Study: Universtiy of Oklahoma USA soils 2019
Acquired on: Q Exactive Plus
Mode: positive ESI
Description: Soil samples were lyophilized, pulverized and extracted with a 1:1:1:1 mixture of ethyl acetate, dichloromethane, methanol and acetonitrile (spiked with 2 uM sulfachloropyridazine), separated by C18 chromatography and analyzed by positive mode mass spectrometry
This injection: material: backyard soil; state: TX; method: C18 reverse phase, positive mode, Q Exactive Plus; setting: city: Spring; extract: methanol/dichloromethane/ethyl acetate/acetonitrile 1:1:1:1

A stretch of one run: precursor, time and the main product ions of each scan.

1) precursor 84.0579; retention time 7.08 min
84.0559:100,56.0502:72

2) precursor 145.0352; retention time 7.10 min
122.0193:100,121.9662:92,62.9297:40,145.0352:28,103.9561:12,97.0079:11,84.9601:7,78.9976:7,120.0240:3,60.9873:3,104.0084:3,140.0292:2

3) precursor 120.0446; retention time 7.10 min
102.0917:100,120.0446:10,74.0602:7,59.0739:6,82.0684:6

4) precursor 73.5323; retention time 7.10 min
56.0502:100,71.7307:18,57.0343:16

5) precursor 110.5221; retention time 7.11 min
87.0044:100,88.0046:28,96.0096:13,97.0099:13,77.9992:12,88.0236:11,56.9654:10,72.9376:9,99.0138:7,69.0454:6,90.9482:5,60.0451:4,97.0287:4,79.0183:4

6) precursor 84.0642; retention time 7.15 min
56.0501:100

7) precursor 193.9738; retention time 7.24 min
135.0440:100,58.0658:26,107.0493:20,176.0699:4

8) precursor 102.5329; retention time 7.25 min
56.9655:100,79.0184:41,88.0235:15,70.0132:13

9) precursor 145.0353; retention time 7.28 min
121.9662:100,122.0193:68,62.9297:35,145.0352:21,103.9557:18,97.0078:9,84.9602:7,104.0092:2,78.9975:2,56.9655:2

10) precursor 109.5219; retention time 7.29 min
87.0044:100,77.9992:14,96.0097:14,72.9378:6,98.0139:6,69.0454:5,90.9481:5,86.0069:4,67.0549:3

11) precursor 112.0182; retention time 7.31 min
89.0024:100,98.0075:50,77.0133:24,112.0175:24,56.9653:23,68.0080:11,86.0184:11,88.0047:10,61.0401:10,100.0112:9,100.0292:8

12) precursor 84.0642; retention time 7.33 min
56.0502:100

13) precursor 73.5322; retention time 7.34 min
56.0502:100,57.0341:17

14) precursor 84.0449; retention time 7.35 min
84.0448:100,56.0502:19

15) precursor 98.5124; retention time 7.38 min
56.9655:100,57.0454:11,70.0656:4,81.0451:3

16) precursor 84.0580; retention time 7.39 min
84.0560:100,56.0502:55,66.9667:3,73.0446:3

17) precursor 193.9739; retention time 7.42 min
135.0439:100,58.0658:24,107.0493:15,69.9513:4,176.0704:4,69.9554:2

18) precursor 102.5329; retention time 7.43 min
56.9655:100,79.0184:31,88.0236:18,70.0131:6

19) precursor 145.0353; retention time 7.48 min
121.9662:100,62.9297:46,122.0193:37,103.9559:11,145.0350:8,97.0077:4,84.9601:3

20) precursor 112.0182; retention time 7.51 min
89.0023:100,98.0076:57,70.1026:27,77.0134:22,112.0182:21,56.9654:10,61.0406:7,95.0246:6,68.0082:6,88.0044:5,84.0812:5,86.0183:5,100.0118:5,81.9313:5,58.8907:4,57.9924:4

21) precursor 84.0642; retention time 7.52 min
56.0502:100

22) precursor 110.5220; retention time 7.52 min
87.0044:100,88.0046:36,97.0099:18,77.9992:14,96.0096:14,69.0452:9,72.9376:8,56.9654:5,90.9482:5,99.0134:4,93.0451:4

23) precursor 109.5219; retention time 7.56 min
87.0044:100,96.0097:10,77.9993:9,86.0068:6,69.0454:6,72.9376:5,98.0141:4,90.9481:3,67.0549:3

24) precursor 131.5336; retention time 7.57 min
86.0968:100,122.0192:21,99.0034:9,69.0705:2

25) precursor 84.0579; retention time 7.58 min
84.0560:100,56.0501:56,69.9596:37

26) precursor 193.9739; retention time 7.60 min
135.0440:100,58.0658:27,107.0493:19,176.0703:4

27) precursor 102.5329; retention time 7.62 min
56.9655:100,79.0184:38,88.0236:20,70.0131:4

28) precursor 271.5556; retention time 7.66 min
251.0418:100,91.0580:16,147.0803:13,252.0317:12,73.0473:10,155.0854:8,225.0418:7,169.0345:6,93.0369:5,114.0735:5,56.9655:5,253.0216:5,224.9922:5,189.1280:4,260.0477:4,229.1570:4,211.1478:4

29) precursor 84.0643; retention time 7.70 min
56.0502:100

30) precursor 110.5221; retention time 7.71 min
87.0044:100,88.0046:45,97.0097:25,77.9991:14,96.0096:10,69.0453:8,72.9376:7,88.0235:6,56.9655:5,90.9480:5,99.0136:5,70.0658:4,83.0608:4

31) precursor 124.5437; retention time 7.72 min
83.0608:100,107.0605:28,84.0560:20,84.0448:12

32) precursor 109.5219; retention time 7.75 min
87.0044:100,77.9992:13,96.0096:9,98.0137:7,69.0452:6,72.9375:5,86.0069:4,90.9480:3,67.0548:2

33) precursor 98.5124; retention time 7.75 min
56.9655:100,57.0454:42,70.0657:12,72.0775:10

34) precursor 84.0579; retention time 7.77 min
84.0560:100,56.0502:68,67.8812:4

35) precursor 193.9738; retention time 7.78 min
135.0440:100,58.0658:23,107.0493:18,170.9572:2

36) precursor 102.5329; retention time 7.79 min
56.9655:100,79.0183:38,88.0235:25,70.0132:10

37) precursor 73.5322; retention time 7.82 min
56.0502:100,57.0342:37,58.9575:16,52.5818:13,51.4945:13

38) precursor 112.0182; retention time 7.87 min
89.0022:100,98.0075:86,112.0180:32,88.0045:7,56.9654:6,77.0131:5,100.0138:5,84.0811:4,56.0500:4,70.0659:4,107.0127:4,104.9666:4

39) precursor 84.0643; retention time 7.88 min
56.0502:100

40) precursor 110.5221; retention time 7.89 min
87.0044:100,88.0046:61,97.0099:42,69.0453:13,96.0095:13,77.9992:9,72.9375:7,99.0137:7,93.0451:5,70.0657:5,56.9654:5,90.9482:4,78.9994:4,60.0450:2
